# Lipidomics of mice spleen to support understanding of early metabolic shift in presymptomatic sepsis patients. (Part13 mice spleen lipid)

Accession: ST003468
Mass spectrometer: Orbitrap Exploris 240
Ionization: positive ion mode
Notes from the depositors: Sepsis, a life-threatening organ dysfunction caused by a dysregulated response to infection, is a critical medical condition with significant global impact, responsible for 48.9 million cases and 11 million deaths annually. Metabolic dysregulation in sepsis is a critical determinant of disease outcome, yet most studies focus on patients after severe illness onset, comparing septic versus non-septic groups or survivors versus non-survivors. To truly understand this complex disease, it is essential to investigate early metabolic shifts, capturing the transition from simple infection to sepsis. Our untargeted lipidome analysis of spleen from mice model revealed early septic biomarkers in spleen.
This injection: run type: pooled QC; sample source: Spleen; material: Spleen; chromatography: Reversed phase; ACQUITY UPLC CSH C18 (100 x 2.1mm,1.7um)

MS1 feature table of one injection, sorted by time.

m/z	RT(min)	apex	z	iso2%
790.460	13.30	4.3e5	-	-
1223.326	13.31	2.1e6	1	84
1222.325	13.31	1.6e6	-	-
772.584	13.31	1.5e6	1	-
785.580	13.31	1.3e6	-	-
777.574	13.31	1.2e6	-	-
846.624	13.31	1.2e6	-	-
790.583	13.31	1.2e6	-	-
764.573	13.31	1.1e6	-	-
839.866	13.31	7.6e5	-	-
837.990	13.31	7.0e5	-	-
857.632	13.31	6.5e5	-	-
794.336	13.31	6.2e5	-	-
856.004	13.31	6.2e5	-	-
781.452	13.31	5.1e5	-	-
1118.220	13.31	5.0e5	-	-
878.151	13.31	4.6e5	-	-
800.146	13.31	4.3e5	-	-
867.013	13.31	3.9e5	-	-
782.356	13.31	3.3e5	-	-
808.666	13.32	3.6e6	1	18
830.650	13.32	3.4e6	1	-
806.601	13.32	1.3e6	-	-
776.617	13.32	1.3e6	-	-
767.676	13.32	7.5e5	-	-
777.461	13.32	7.0e5	-	-
819.484	13.32	6.6e5	-	-
795.362	13.32	6.6e5	-	-
782.244	13.32	6.1e5	-	-
841.369	13.32	5.4e5	-	-
854.377	13.32	5.1e5	-	-
823.355	13.32	5.0e5	-	-
795.589	13.32	4.6e5	-	-
774.460	13.32	4.6e5	-	-
826.734	13.32	4.4e5	-	-
792.139	13.33	8.9e5	-	-
779.019	13.33	7.8e5	-	-
795.256	13.33	7.5e5	-	-
805.264	13.33	7.4e5	-	-
834.615	13.33	6.6e5	-	-
835.617	13.33	6.6e5	2	-
800.034	13.33	6.0e5	-	-
793.697	13.33	5.6e5	-	-
808.260	13.33	5.6e5	-	-
783.800	13.33	5.5e5	-	-
793.917	13.33	4.9e5	-	-
796.698	13.33	4.6e5	-	-
1179.195	13.33	4.6e5	-	-
962.716	13.33	4.4e5	-	-
795.473	13.33	4.2e5	-	-
806.370	13.33	4.1e5	-	-
821.230	13.33	3.6e5	-	-
983.260	13.34	8.2e5	-	-
1310.252	13.34	5.4e5	1	-
835.869	13.34	5.3e5	-	-
808.479	13.34	5.3e5	-	-
610.540	13.35	1.7e6	1	-
644.598	13.35	1.2e6	1	-
666.580	13.35	7.2e5	-	-
626.514	13.35	7.2e5	-	-
985.731	13.35	6.8e5	-	-
1212.897	13.35	5.3e5	-	-
855.878	13.35	5.0e5	-	-
844.873	13.35	4.6e5	-	-
837.495	13.35	4.1e5	-	-
817.604	13.37	1.2e6	-	-
605.585	13.37	1.1e6	-	-
834.118	13.37	7.7e5	-	-
804.929	13.37	7.3e5	-	-
824.279	13.37	5.8e5	3	-
570.548	13.37	5.2e5	-	-
818.275	13.37	3.3e5	-	-
892.299	13.38	2.5e6	-	-
893.300	13.38	2.3e6	1	41
638.656	13.38	2.3e6	1	-
964.302	13.38	1.2e6	1	-
936.269	13.38	1.1e6	1	83
1256.187	13.38	1.0e6	1	35
950.285	13.38	9.3e5	1	63
848.513	13.38	7.3e5	-	-
793.474	13.38	6.8e5	-	-
1238.263	13.38	6.5e5	-	-
1254.190	13.38	6.5e5	1	-
973.925	13.38	5.5e5	-	-
803.262	13.38	5.3e5	-	-
1241.917	13.38	4.9e5	-	-
804.489	13.38	4.7e5	-	-
962.316	13.38	4.6e5	-	-
587.549	13.38	4.5e5	-	-
777.236	13.38	4.2e5	-	-
812.101	13.38	4.2e5	-	-
985.532	13.38	3.4e5	-	-
565.567	13.39	2.5e6	1	-
1132.276	13.39	1.4e6	1	-
843.797	13.39	5.7e5	-	-
1008.748	13.39	5.6e5	-	-
828.651	13.39	5.6e5	-	-
775.575	13.39	4.8e5	-	-
997.142	13.39	4.4e5	-	-
812.822	13.39	4.1e5	-	-
974.124	13.39	4.0e5	-	-
985.936	13.39	3.9e5	-	-
809.711	13.39	3.4e5	-	-
1198.218	13.40	3.2e6	1	-
1162.284	13.40	1.9e6	1	104
1178.296	13.40	1.5e6	1	-
833.610	13.40	7.6e5	-	-
830.607	13.40	7.0e5	1	-
770.605	13.40	5.5e5	-	-
610.625	13.40	5.5e5	-	-
844.646	13.40	4.8e5	-	-
833.956	13.40	4.7e5	-	-
1086.251	13.41	3.9e6	1	100
1050.152	13.41	2.8e6	1	64
1065.133	13.41	1.7e6	1	99
1195.313	13.41	1.6e6	1	19
802.632	13.41	1.2e6	1	-
1027.180	13.41	1.1e6	1	90
863.142	13.41	5.9e5	-	-
970.311	13.41	5.1e5	-	-
804.591	13.42	2.4e6	1	-
1049.154	13.42	2.4e6	-	-
799.669	13.42	1.8e6	1	-
802.572	13.42	1.7e6	1	-
937.127	13.42	8.3e5	1	58
1071.218	13.42	6.2e5	-	-
824.556	13.42	5.6e5	-	-
794.313	13.42	5.1e5	-	-
662.572	13.42	4.9e5	-	-
795.313	13.42	4.7e5	-	-
1011.166	13.42	4.2e5	-	-
1043.774	13.42	4.1e5	-	-
1031.966	13.42	3.4e5	-	-
1250.283	13.43	3.6e6	1	-
1254.281	13.43	2.3e6	-	-
775.641	13.43	1.5e6	1	-
817.193	13.43	1.2e6	-	-
952.302	13.43	7.6e5	-	-
800.269	13.43	7.6e5	-	-
1200.220	13.43	7.5e5	-	-
801.267	13.43	7.2e5	1	-
954.304	13.43	5.8e5	-	-
1256.281	13.43	5.5e5	-	-
1269.240	13.43	5.3e5	1	-
1043.976	13.43	5.0e5	-	-
872.987	13.43	4.5e5	-	-
1268.241	13.43	4.1e5	-	-
1043.575	13.43	4.1e5	-	-
1226.248	13.43	4.0e5	-	-
1032.366	13.43	3.9e5	-	-
1300.209	13.43	3.6e5	-	-
1240.263	13.43	3.5e5	-	-
644.562	13.44	1.6e6	1	-
649.517	13.44	1.6e6	1	-
818.195	13.44	1.1e6	1	44
665.492	13.44	8.9e5	-	-
1237.264	13.44	7.5e5	-	-
1035.382	13.44	7.4e5	-	-
1148.312	13.44	6.6e5	1	95
1208.277	13.44	4.0e5	1	-
872.817	13.44	3.7e5	-	-
1179.194	13.44	3.3e5	-	-
866.664	13.45	2.8e6	1	13
971.297	13.45	1.0e6	1	-
627.536	13.45	6.9e5	-	-
891.211	13.45	6.6e5	1	-
1034.381	13.45	6.2e5	-	-
1024.359	13.45	4.8e5	-	-
1066.993	13.45	4.5e5	-	-
1055.385	13.45	4.5e5	-	-
862.977	13.45	4.4e5	-	-
1329.218	13.45	4.2e5	-	-
1055.183	13.45	3.3e5	-	-
774.637	13.46	3.1e6	-	-
1134.787	13.46	5.3e5	-	-
1078.800	13.46	4.6e5	-	-
901.841	13.46	4.6e5	-	-
848.272	13.47	4.0e6	1	63
675.533	13.47	5.4e5	-	-
892.673	13.47	4.6e5	-	-
872.649	13.47	4.3e5	-	-
1010.250	13.48	1.1e6	-	-
670.577	13.48	1.0e6	1	-
792.166	13.48	4.2e5	-	-
1066.590	13.48	3.2e5	-	-
967.212	13.49	4.3e6	1	89
800.652	13.49	1.3e6	-	-
1141.201	13.49	9.7e5	1	47
877.159	13.49	9.6e5	-	-
878.161	13.49	8.9e5	1	52
1157.183	13.49	8.5e5	1	-
718.611	13.49	6.1e5	-	-
985.371	13.49	5.4e5	-	-
1025.262	13.49	5.1e5	-	-
691.507	13.49	4.2e5	-	-
580.567	13.49	4.0e5	-	-
1181.294	13.49	3.9e5	-	-
1118.223	13.50	2.0e6	1	90
1176.293	13.50	1.9e6	1	-
1084.344	13.50	1.5e6	1	105
1011.252	13.50	1.3e6	-	-
1174.285	13.50	8.7e5	-	-
1156.184	13.50	7.3e5	-	-
1140.211	13.50	7.2e5	-	-
950.202	13.50	6.8e5	1	-
1155.182	13.50	5.6e5	-	-
704.559	13.50	5.4e5	1	-
1347.239	13.50	4.9e5	-	-
684.203	13.50	3.4e5	-	-
850.669	13.52	2.3e6	1	18
1175.283	13.52	1.1e6	-	-
802.249	13.52	9.1e5	1	67
1167.281	13.52	6.0e5	-	-
741.196	13.52	4.8e5	-	-
224.128	13.52	3.8e5	-	-
782.607	13.53	3.3e6	1	13
708.512	13.53	1.9e6	1	-
548.504	13.53	1.5e6	1	-
1224.249	13.53	1.0e6	1	-
1222.249	13.53	8.7e5	1	-
1160.262	13.53	6.7e5	1	-
1446.159	13.53	5.5e5	-	-
1103.193	13.53	5.3e5	-	-
817.193	13.54	4.1e6	1	69
862.288	13.54	3.6e6	-	-
863.289	13.54	3.2e6	1	39
824.653	13.54	3.2e6	1	-
999.293	13.54	2.3e6	1	57
945.200	13.54	2.2e6	-	-
946.200	13.54	2.2e6	1	-
931.219	13.54	1.3e6	1	-
930.224	13.54	1.2e6	-	-
950.286	13.54	1.0e6	-	-
1284.277	13.54	1.0e6	1	-
951.288	13.54	1.0e6	-	-
685.436	13.54	8.8e5	1	-
949.198	13.54	7.8e5	-	-
1296.345	13.54	7.6e5	1	-
1340.334	13.54	7.1e5	1	-
1239.261	13.54	5.2e5	-	-
288.922	13.54	4.3e5	-	-
1343.335	13.54	4.2e5	1	-
1193.239	13.54	3.7e5	-	-
304.300	13.54	3.2e5	-	-
980.333	13.55	4.0e6	1	70
1386.192	13.55	1.2e6	1	-
1447.158	13.55	9.1e5	1	93
1346.238	13.55	5.6e5	-	-
730.575	13.56	3.0e6	1	-
1060.255	13.56	2.5e6	1	-
1058.255	13.56	2.2e6	-	-
1114.315	13.56	1.3e6	-	-
686.573	13.56	9.1e5	-	-
662.572	13.56	9.0e5	1	-
1444.256	13.56	7.8e5	1	-
691.527	13.56	7.2e5	-	-
889.233	13.57	2.8e6	-	-
990.240	13.57	2.1e6	-	-
1007.344	13.57	2.0e6	-	-
341.018	13.57	6.4e5	-	-
890.234	13.58	2.9e6	-	-
1140.251	13.58	1.4e6	-	-
806.606	13.59	2.2e6	-	-
876.685	13.59	2.1e6	-	-
903.654	13.59	9.8e5	-	-
807.609	13.60	1.9e6	-	-
225.043	13.60	1.2e6	-	-
826.666	13.60	1.1e6	-	-
268.978	13.61	4.0e6	-	-
1187.352	13.61	4.0e6	-	-
1372.362	13.61	3.7e6	1	47
1147.542	13.61	3.4e6	-	-
285.010	13.61	3.4e6	-	-
1131.306	13.61	2.5e6	-	-
1370.363	13.61	2.1e6	1	-
286.837	13.61	2.1e6	-	-
825.620	13.61	2.1e6	-	-
286.587	13.61	2.0e6	-	-
287.086	13.61	1.8e6	-	-
227.451	13.61	1.8e6	-	-
1115.283	13.61	1.7e6	-	-
287.076	13.61	1.5e6	-	-
972.735	13.61	1.5e6	-	-
445.120	13.61	1.4e6	-	-
287.336	13.61	1.4e6	-	-
281.051	13.61	1.3e6	-	-
415.037	13.61	1.0e6	-	-
1147.111	13.62	4.1e6	-	-
1111.287	13.62	3.9e6	1	-
851.639	13.62	3.4e6	1	-
1173.340	13.62	2.7e6	-	-
429.089	13.62	2.1e6	-	-
824.615	13.62	1.9e6	-	-
308.026	13.62	1.4e6	-	-
286.577	13.62	1.4e6	-	-
287.327	13.62	1.3e6	-	-
371.101	13.62	1.2e6	-	-
1253.282	13.64	3.1e6	-	-
929.270	13.65	2.2e6	-	-
1160.342	13.65	1.3e6	-	-
890.231	13.65	1.0e6	-	-
817.193	13.66	2.4e6	1	-
680.481	13.66	2.4e6	-	-
980.333	13.66	2.3e6	1	96
954.300	13.66	2.1e6	-	-
1118.227	13.66	1.8e6	1	93
1296.345	13.66	1.8e6	-	-
1299.342	13.66	1.5e6	1	-
693.565	13.66	1.4e6	-	-
1000.287	13.66	1.2e6	-	-
998.289	13.66	1.1e6	-	-
663.454	13.67	3.6e6	1	-
1163.283	13.67	2.8e6	1	67
1162.280	13.67	2.3e6	-	-
1177.285	13.67	2.2e6	1	-
1141.203	13.67	1.1e6	-	-
1210.276	13.67	1.1e6	-	-
1024.361	13.67	1.1e6	1	-
1175.284	13.67	1.0e6	-	-
732.589	13.67	9.4e5	1	-
1155.187	13.67	7.9e5	-	-
1157.182	13.67	7.7e5	1	-
892.220	13.67	7.3e5	-	-
1117.233	13.67	6.1e5	-	-
972.304	13.67	5.7e5	-	-
638.656	13.67	5.7e5	-	-
682.486	13.67	3.4e5	-	-
685.240	13.68	3.3e6	1	35
722.528	13.68	1.8e6	-	-
629.551	13.68	1.2e6	1	-
667.506	13.68	7.1e5	-	-
1085.346	13.68	7.1e5	-	-
1174.284	13.68	6.0e5	-	-
1220.039	13.68	4.3e5	-	-
1104.194	13.68	3.9e5	-	-
1133.275	13.69	4.5e6	-	-
684.240	13.69	4.5e6	-	-
1132.273	13.69	4.0e6	-	-
651.533	13.69	1.8e6	1	-
646.577	13.69	1.5e6	1	-
852.685	13.69	5.7e5	-	-
1225.248	13.69	3.7e5	-	-
1442.257	13.70	4.2e6	1	-
1186.018	13.70	8.8e5	1	-
1268.251	13.70	7.8e5	1	74
839.700	13.70	6.8e5	1	-
1428.238	13.70	6.3e5	1	-
1238.265	13.70	5.0e5	-	-
1267.263	13.70	4.6e5	-	-
1326.315	13.70	4.1e5	-	-
1401.303	13.70	4.0e5	-	-
842.664	13.71	2.4e6	1	17
782.607	13.71	1.8e6	1	-
1414.223	13.71	8.7e5	1	-
1212.035	13.71	7.5e5	1	-
1115.358	13.71	6.1e5	-	-
672.593	13.71	4.3e5	-	-
804.588	13.71	3.9e5	-	-
633.486	13.72	2.9e6	1	-
709.514	13.72	9.5e5	-	-
654.603	13.72	6.8e5	-	-
756.591	13.72	5.8e5	1	-
577.518	13.72	4.8e5	-	-
765.578	13.72	4.4e5	-	-
595.530	13.72	3.7e5	-	-
683.501	13.73	4.2e6	1	16
892.680	13.73	2.5e6	1	20
690.603	13.73	1.5e6	1	-
1345.241	13.73	5.5e5	-	-
613.462	13.73	4.6e5	-	-
771.638	13.73	4.5e5	-	-
526.431	13.73	4.2e5	-	-
1340.189	13.74	2.0e6	1	36
951.325	13.74	1.6e6	-	-
950.324	13.74	1.5e6	-	-
1338.188	13.74	1.4e6	1	-
1324.173	13.74	1.3e6	1	-
704.618	13.74	1.2e6	1	-
964.338	13.74	9.6e5	1	-
979.355	13.74	8.6e5	-	-
978.354	13.74	8.2e5	-	-
1114.355	13.74	6.9e5	-	-
1318.074	13.74	5.0e5	1	-
704.582	13.74	3.2e5	-	-
341.305	13.74	3.2e5	-	-
1208.285	13.75	1.1e6	1	-
1211.274	13.75	7.2e5	-	-
1206.294	13.75	6.2e5	-	-
751.561	13.75	4.4e5	-	-
537.535	13.75	3.6e5	-	-
945.199	13.77	2.4e6	1	78
931.220	13.77	2.0e6	1	35
693.566	13.77	2.0e6	1	10
930.219	13.77	1.9e6	-	-
929.223	13.77	1.8e6	-	-
1446.159	13.77	1.6e6	-	-
866.664	13.77	1.4e6	1	-
908.279	13.77	1.3e6	1	83
685.436	13.77	9.0e5	1	-
653.572	13.77	6.0e5	-	-
